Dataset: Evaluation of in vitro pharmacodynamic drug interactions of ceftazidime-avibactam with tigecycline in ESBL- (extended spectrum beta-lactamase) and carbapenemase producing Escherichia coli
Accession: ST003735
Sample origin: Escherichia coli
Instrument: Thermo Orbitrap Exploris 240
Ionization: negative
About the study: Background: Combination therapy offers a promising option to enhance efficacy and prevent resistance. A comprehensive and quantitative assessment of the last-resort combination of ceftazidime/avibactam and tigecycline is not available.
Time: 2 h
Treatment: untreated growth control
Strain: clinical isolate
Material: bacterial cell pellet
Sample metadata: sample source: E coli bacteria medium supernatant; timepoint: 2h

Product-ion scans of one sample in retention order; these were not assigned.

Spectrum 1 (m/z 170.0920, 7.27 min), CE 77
INTENSE (above 50% of base peak): m/z 170.0919,153.0663
MODERATE (15-50%): m/z 134.8650,132.8675,72.0092

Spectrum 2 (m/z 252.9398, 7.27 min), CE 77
INTENSE (above 50% of base peak): m/z 119.0730
MODERATE (15-50%): m/z 252.9405,216.9641,209.1559,179.9052,113.1464

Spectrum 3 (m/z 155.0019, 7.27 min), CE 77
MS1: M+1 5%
INTENSE (above 50% of base peak): m/z 141.1463,104.1646,97.0089,90.8089,79.8214,43.7632

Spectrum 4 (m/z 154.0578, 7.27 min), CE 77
INTENSE (above 50% of base peak): m/z 47.9995
FAINT (below 15%): m/z 102.7812,85.6950,49.9832,45.3541,44.3982

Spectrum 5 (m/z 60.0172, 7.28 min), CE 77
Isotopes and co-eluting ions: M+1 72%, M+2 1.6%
INTENSE (above 50% of base peak): m/z 60.0173
FAINT (below 15%): m/z 59.0140

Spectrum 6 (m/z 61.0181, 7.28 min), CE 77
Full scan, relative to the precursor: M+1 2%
INTENSE (above 50% of base peak): m/z 61.0181

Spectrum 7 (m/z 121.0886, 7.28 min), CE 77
INTENSE (above 50% of base peak): m/z 121.0886
FAINT (below 15%): m/z 121.0402,121.0296,121.0129

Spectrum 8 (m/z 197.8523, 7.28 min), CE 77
INTENSE (above 50% of base peak): m/z 162.8394
MODERATE (15-50%): m/z 160.8425,61.9885

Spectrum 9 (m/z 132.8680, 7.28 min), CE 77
INTENSE (above 50% of base peak): m/z 132.8681
FAINT (below 15%): m/z 100.0308

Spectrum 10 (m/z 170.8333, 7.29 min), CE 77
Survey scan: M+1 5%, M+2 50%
INTENSE (above 50% of base peak): m/z 170.8335
FAINT (below 15%): m/z 52.9340

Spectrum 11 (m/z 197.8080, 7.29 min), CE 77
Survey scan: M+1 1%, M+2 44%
INTENSE (above 50% of base peak): m/z 197.8081,162.8393
MODERATE (15-50%): m/z 160.8423,61.9884

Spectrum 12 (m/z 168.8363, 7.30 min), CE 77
INTENSE (above 50% of base peak): m/z 168.8365
FAINT (below 15%): m/z 166.9664,77.9753,76.0786,50.0660

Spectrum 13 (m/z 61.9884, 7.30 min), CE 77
INTENSE (above 50% of base peak): m/z 61.9884
FAINT (below 15%): m/z 45.9935

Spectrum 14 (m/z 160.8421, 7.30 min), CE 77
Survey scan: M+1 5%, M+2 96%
INTENSE (above 50% of base peak): m/z 160.8423
FAINT (below 15%): m/z 95.2688,64.7535,64.2280,59.3235,54.9977

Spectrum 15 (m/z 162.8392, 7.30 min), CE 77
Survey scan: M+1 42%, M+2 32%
INTENSE (above 50% of base peak): m/z 162.8394
FAINT (below 15%): m/z 154.1621,114.5354,93.7073,73.5730,67.5937,57.9521,57.1160,49.1858,42.6227

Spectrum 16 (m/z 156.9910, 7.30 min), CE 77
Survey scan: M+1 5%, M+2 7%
INTENSE (above 50% of base peak): m/z 59.0139
FAINT (below 15%): m/z 136.8999,61.9887

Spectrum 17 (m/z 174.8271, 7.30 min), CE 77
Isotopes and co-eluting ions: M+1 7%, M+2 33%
INTENSE (above 50% of base peak): m/z 174.8281
FAINT (below 15%): m/z 98.8147,85.2937,76.0796,59.0136,40.2510

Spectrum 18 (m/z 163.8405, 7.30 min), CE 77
INTENSE (above 50% of base peak): m/z 163.8405
FAINT (below 15%): m/z 139.6228,67.3414,62.6497,57.7004,48.3964,46.0666,41.7544

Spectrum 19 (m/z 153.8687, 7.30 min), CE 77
INTENSE (above 50% of base peak): m/z 153.8689
MODERATE (15-50%): m/z 47.9995
FAINT (below 15%): m/z 124.4763,90.6978,42.9863

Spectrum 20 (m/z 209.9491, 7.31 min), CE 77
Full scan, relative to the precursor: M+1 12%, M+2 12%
INTENSE (above 50% of base peak): m/z 61.9884
FAINT (below 15%): m/z 209.9492

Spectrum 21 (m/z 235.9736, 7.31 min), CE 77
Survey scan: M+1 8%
INTENSE (above 50% of base peak): m/z 59.0139
FAINT (below 15%): m/z 228.1294,213.7789,192.1162,190.1845,184.9292

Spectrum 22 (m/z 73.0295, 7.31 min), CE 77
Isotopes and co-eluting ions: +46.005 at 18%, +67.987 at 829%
INTENSE (above 50% of base peak): m/z 73.0296
FAINT (below 15%): m/z 49.7791

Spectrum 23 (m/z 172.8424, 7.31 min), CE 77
INTENSE (above 50% of base peak): m/z 172.8309

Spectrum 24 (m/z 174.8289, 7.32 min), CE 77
INTENSE (above 50% of base peak): m/z 174.8284

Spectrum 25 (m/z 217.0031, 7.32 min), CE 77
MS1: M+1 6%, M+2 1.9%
INTENSE (above 50% of base peak): m/z 59.0139
MODERATE (15-50%): m/z 174.9929
FAINT (below 15%): m/z 217.0037

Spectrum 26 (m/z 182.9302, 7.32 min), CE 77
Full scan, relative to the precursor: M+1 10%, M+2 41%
INTENSE (above 50% of base peak): m/z 61.9884
MODERATE (15-50%): m/z 182.9303
FAINT (below 15%): m/z 45.9935

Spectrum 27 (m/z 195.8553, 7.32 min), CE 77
INTENSE (above 50% of base peak): m/z 160.8423
FAINT (below 15%): m/z 61.9883

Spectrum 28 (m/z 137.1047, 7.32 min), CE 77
INTENSE (above 50% of base peak): m/z 137.1048
MODERATE (15-50%): m/z 99.9261
FAINT (below 15%): m/z 94.9811,55.9820

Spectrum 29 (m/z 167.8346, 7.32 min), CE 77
INTENSE (above 50% of base peak): m/z 167.8347
MODERATE (15-50%): m/z 132.8680
FAINT (below 15%): m/z 161.8277,103.1528,50.4240,47.1566

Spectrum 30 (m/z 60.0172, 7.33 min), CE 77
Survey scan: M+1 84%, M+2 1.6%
INTENSE (above 50% of base peak): m/z 60.0173

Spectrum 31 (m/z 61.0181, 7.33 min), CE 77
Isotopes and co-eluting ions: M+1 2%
INTENSE (above 50% of base peak): m/z 61.0182

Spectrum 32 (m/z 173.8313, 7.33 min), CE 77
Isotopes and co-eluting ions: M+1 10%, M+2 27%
INTENSE (above 50% of base peak): m/z 173.8314
FAINT (below 15%): m/z 118.3864,92.3816,79.1801,78.5359,44.2435,40.3718

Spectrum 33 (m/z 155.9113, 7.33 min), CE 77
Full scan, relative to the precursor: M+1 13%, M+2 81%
INTENSE (above 50% of base peak): m/z 61.9884
MODERATE (15-50%): m/z 155.9113
FAINT (below 15%): m/z 45.9935

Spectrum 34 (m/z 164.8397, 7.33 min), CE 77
INTENSE (above 50% of base peak): m/z 164.8386
FAINT (below 15%): m/z 124.9817,84.6961,70.5551,51.8202,41.8238,40.1055

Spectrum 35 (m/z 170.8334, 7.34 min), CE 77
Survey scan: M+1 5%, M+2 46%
INTENSE (above 50% of base peak): m/z 170.8335
FAINT (below 15%): m/z 159.0577,110.8878

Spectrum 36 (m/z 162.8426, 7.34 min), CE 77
INTENSE (above 50% of base peak): m/z 162.8405
FAINT (below 15%): m/z 146.8259,111.9327

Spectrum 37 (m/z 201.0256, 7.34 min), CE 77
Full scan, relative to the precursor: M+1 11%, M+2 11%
INTENSE (above 50% of base peak): m/z 59.0139
FAINT (below 15%): m/z 201.0252,157.0354

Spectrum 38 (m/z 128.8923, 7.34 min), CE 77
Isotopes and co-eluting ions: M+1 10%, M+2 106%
INTENSE (above 50% of base peak): m/z 128.8923
FAINT (below 15%): m/z 62.0735

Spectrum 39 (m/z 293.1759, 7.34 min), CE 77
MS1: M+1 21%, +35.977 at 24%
INTENSE (above 50% of base peak): m/z 236.1051,221.1549,220.1471
FAINT (below 15%): m/z 274.8817,192.1163,71.0140

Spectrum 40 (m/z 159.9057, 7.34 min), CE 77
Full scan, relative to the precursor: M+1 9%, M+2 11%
INTENSE (above 50% of base peak): m/z 61.9884
MODERATE (15-50%): m/z 159.9058

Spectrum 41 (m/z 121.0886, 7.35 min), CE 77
INTENSE (above 50% of base peak): m/z 121.0886
FAINT (below 15%): m/z 74.3954,58.5482,57.2656,43.4092

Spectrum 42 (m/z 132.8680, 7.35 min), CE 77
INTENSE (above 50% of base peak): m/z 132.8682
FAINT (below 15%): m/z 100.2254,43.4956,40.7356

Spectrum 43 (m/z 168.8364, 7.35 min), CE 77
INTENSE (above 50% of base peak): m/z 168.8363
FAINT (below 15%): m/z 126.9036

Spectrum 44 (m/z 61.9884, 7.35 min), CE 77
INTENSE (above 50% of base peak): m/z 61.9884
FAINT (below 15%): m/z 45.9935

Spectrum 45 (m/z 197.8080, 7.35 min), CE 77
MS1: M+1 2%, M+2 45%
INTENSE (above 50% of base peak): m/z 162.8393
MODERATE (15-50%): m/z 197.8084,160.8424
FAINT (below 15%): m/z 61.9886

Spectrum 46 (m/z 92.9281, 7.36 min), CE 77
INTENSE (above 50% of base peak): m/z 92.9281
FAINT (below 15%): m/z 53.0340,51.6372,49.4706,43.1903

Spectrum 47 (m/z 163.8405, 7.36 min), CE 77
INTENSE (above 50% of base peak): m/z 163.8405
FAINT (below 15%): m/z 66.7418,57.0167

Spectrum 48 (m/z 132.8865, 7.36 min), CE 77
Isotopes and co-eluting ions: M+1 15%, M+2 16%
INTENSE (above 50% of base peak): m/z 132.8868
FAINT (below 15%): m/z 92.1477,91.0993,59.8832

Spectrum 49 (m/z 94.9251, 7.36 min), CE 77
INTENSE (above 50% of base peak): m/z 94.9253
MODERATE (15-50%): m/z 76.9704
FAINT (below 15%): m/z 65.2947,53.5872,50.4708,49.3477,48.1696

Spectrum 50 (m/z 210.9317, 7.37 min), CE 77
INTENSE (above 50% of base peak): m/z 61.9885
FAINT (below 15%): m/z 175.1740,99.0875

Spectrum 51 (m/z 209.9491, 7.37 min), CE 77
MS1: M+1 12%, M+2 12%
INTENSE (above 50% of base peak): m/z 61.9884
MODERATE (15-50%): m/z 209.9491

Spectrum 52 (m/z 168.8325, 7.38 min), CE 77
INTENSE (above 50% of base peak): m/z 168.8363
FAINT (below 15%): m/z 126.9042,83.9920,74.9688,61.9366,54.9900

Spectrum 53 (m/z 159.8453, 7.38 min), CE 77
INTENSE (above 50% of base peak): m/z 61.9884
FAINT (below 15%): m/z 159.8453

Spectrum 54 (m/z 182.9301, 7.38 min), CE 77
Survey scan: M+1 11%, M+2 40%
INTENSE (above 50% of base peak): m/z 61.9884
MODERATE (15-50%): m/z 182.9303

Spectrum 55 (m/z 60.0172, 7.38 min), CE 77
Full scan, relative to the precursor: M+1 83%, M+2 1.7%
INTENSE (above 50% of base peak): m/z 60.0173
FAINT (below 15%): m/z 59.0138

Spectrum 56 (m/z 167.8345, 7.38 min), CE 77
INTENSE (above 50% of base peak): m/z 167.8348
MODERATE (15-50%): m/z 132.8685
FAINT (below 15%): m/z 165.1347,164.1057

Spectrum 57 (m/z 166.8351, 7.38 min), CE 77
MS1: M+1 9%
INTENSE (above 50% of base peak): m/z 166.8356
FAINT (below 15%): m/z 148.9738,72.0191

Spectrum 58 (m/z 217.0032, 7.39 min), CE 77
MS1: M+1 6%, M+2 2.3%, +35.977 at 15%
INTENSE (above 50% of base peak): m/z 59.0139
MODERATE (15-50%): m/z 174.9930
FAINT (below 15%): m/z 217.0040,138.8701

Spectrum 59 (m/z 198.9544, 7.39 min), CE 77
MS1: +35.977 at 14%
INTENSE (above 50% of base peak): m/z 198.9539
MODERATE (15-50%): m/z 180.9438,163.8402
FAINT (below 15%): m/z 174.3801,134.3478,81.4294,76.5652,45.6861

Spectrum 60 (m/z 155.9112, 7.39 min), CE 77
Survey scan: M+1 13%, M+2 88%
INTENSE (above 50% of base peak): m/z 61.9884
MODERATE (15-50%): m/z 155.9113
FAINT (below 15%): m/z 45.9935

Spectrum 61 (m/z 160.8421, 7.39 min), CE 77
INTENSE (above 50% of base peak): m/z 160.8424
FAINT (below 15%): m/z 90.2216,79.1089,71.5499,67.6738,61.9884,53.8015,46.4414,45.6891

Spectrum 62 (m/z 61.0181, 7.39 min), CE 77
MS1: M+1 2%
INTENSE (above 50% of base peak): m/z 61.0182

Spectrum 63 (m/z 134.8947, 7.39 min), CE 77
INTENSE (above 50% of base peak): m/z 134.8948
FAINT (below 15%): m/z 99.9259
